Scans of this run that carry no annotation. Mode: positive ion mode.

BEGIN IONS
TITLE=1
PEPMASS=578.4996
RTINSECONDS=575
97.064 54
113.001 53
117.060 49
120.988 39
164.923 99
171.137 87
171.173 41
199.176 47
240.905 42
257.985 38
284.812 39
285.275 50
309.130 40
349.831 49
397.048 47
410.292 64
418.311 48
450.305 64
523.800 51
575.403 47
576.432 42
578.500 100
END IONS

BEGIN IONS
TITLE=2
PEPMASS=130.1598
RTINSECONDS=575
90.504 11
99.510 16
108.517 24
117.506 19
117.693 5
130.161 100
END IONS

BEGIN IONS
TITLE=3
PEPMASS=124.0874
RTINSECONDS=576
86.061 24
124.088 100
END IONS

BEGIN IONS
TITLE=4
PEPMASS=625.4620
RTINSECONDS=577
89.057 23
161.059 24
192.160 26
193.134 29
197.155 24
217.773 23
226.955 31
227.202 21
232.904 20
270.235 21
284.812 20
294.710 24
335.288 22
344.250 21
355.731 29
420.897 21
465.354 20
465.808 23
522.954 22
545.369 21
622.458 22
625.462 100
END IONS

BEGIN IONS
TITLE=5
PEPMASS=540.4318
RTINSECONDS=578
90.979 30
97.099 20
134.095 22
203.131 23
205.911 25
207.163 26
211.130 21
213.180 23
238.142 23
283.284 26
325.205 20
328.793 27
380.837 26
441.273 22
455.768 22
493.429 21
495.379 22
508.436 20
509.472 21
522.495 23
531.966 24
540.430 100
END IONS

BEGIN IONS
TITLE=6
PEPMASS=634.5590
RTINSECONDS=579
117.092 24
133.084 30
184.892 45
216.151 32
226.962 24
227.210 26
255.231 100
256.238 27
269.259 25
272.255 23
279.230 25
281.250 28
284.041 22
298.854 23
308.889 23
328.267 22
341.218 24
362.943 25
428.830 29
470.777 24
498.909 24
634.566 70
END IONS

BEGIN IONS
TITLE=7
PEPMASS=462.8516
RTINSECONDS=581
90.975 39
120.988 21
133.091 20
141.160 32
158.961 34
184.211 24
190.090 16
191.073 15
192.916 15
226.953 100
229.073 12
260.084 16
269.269 18
270.860 21
275.163 15
324.872 28
328.894 12
328.941 13
337.125 15
387.132 15
393.037 26
416.833 13
END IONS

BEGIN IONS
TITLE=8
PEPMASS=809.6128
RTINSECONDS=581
83.083 40
115.112 100
117.091 41
173.150 62
226.949 53
226.967 47
231.194 54
243.739 54
257.191 37
291.209 40
328.263 44
333.862 40
356.774 36
389.228 37
468.412 36
504.370 44
538.926 35
572.404 38
573.875 40
643.556 45
795.543 44
809.618 63
END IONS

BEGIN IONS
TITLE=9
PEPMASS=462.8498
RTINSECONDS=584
80.947 44
82.992 43
90.978 100
98.920 38
158.963 94
183.214 40
184.889 86
200.953 91
226.955 91
239.146 73
240.917 50
258.909 39
265.193 45
326.882 56
328.905 44
348.795 55
350.877 37
417.121 38
447.408 44
458.293 53
460.786 49
461.268 38
END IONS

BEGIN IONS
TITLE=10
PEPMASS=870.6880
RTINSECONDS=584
105.977 42
115.110 55
132.985 48
172.111 43
199.169 84
227.204 100
227.256 49
239.226 48
284.276 45
328.260 46
407.145 48
482.386 45
535.876 46
571.425 55
649.420 56
679.005 48
737.511 42
866.735 57
868.575 42
868.683 63
869.138 64
870.694 95
END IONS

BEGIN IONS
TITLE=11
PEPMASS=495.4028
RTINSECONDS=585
85.099 16
90.974 18
90.987 18
113.134 16
120.982 16
133.095 17
148.934 16
150.942 21
155.182 21
158.964 43
225.874 20
241.186 17
252.874 18
300.837 26
312.839 17
326.875 27
359.147 18
378.811 16
446.807 18
493.443 18
493.836 17
495.408 100
END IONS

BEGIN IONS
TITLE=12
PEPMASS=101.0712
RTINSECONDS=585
95.692 28
101.070 100
END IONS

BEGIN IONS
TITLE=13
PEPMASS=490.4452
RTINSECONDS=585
155.036 26
159.971 28
171.138 100
177.112 26
184.884 25
190.897 24
198.203 20
199.169 38
236.238 23
242.850 42
249.173 17
256.958 24
277.201 27
313.099 17
319.282 18
343.245 19
352.799 26
391.302 25
444.805 23
445.811 19
447.395 19
473.419 41
END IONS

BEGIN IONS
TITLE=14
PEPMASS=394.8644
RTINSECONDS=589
90.974 25
133.084 29
135.079 36
158.961 57
172.980 25
191.816 10
217.084 23
226.950 100
227.004 36
227.958 20
268.998 27
283.823 36
294.703 4
323.265 27
325.058 26
327.040 28
332.824 16
346.798 23
375.298 27
377.311 16
392.324 9
END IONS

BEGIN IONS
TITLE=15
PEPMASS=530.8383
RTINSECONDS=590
90.975 25
120.983 28
130.158 41
158.966 28
199.167 29
200.947 18
217.923 26
226.274 34
226.953 100
255.247 21
256.958 25
294.938 24
298.860 17
312.934 26
326.881 22
346.782 28
348.847 17
362.919 20
364.864 24
403.271 16
405.125 26
528.862 31
END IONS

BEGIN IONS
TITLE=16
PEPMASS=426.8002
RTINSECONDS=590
80.946 27
90.978 100
165.159 14
170.960 16
184.886 19
190.904 24
194.110 25
216.917 28
226.941 20
240.152 24
242.855 20
243.888 21
254.146 35
309.749 17
310.925 23
318.029 3
379.833 7
424.481 19
425.287 24
END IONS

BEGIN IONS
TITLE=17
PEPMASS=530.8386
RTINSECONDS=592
101.082 23
151.098 24
158.964 25
184.890 21
192.916 21
202.947 18
203.140 26
217.202 29
226.952 100
227.943 15
235.929 14
255.231 21
284.812 18
326.856 20
344.856 12
362.936 14
402.880 23
404.913 11
420.799 15
461.365 15
472.201 13
528.391 18
END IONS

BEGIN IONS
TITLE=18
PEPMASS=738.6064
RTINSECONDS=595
99.082 26
137.850 23
226.951 34
227.201 83
231.054 25
270.252 24
298.929 23
302.186 25
309.172 31
362.978 29
387.939 29
440.321 24
467.316 21
523.987 23
536.806 25
581.429 22
680.461 22
735.126 23
735.494 22
736.787 25
737.014 25
738.606 100
END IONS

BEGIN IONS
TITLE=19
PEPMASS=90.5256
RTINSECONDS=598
79.018 61
81.033 3
87.006 9
88.022 100
88.114 3
END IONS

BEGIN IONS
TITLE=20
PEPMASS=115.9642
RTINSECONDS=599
94.011 42
96.005 45
97.967 33
97.991 100
103.955 63
115.961 45
END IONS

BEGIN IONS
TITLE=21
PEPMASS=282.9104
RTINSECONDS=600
113.966 38
152.028 37
152.153 29
190.872 66
200.868 66
206.862 40
213.894 29
214.896 29
220.875 32
224.880 31
226.893 43
231.897 54
233.916 30
236.879 100
238.915 32
247.897 29
249.914 44
254.895 37
258.888 50
259.894 69
260.913 41
264.889 30
END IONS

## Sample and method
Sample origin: Homo sapiens
Acquired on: maXis
Sample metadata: method: C18 positive ESI, maXis Q-TOF; treatment: personal products resumed; clinical group: healthy; material: skin swab, Arm; time: week 9
Study: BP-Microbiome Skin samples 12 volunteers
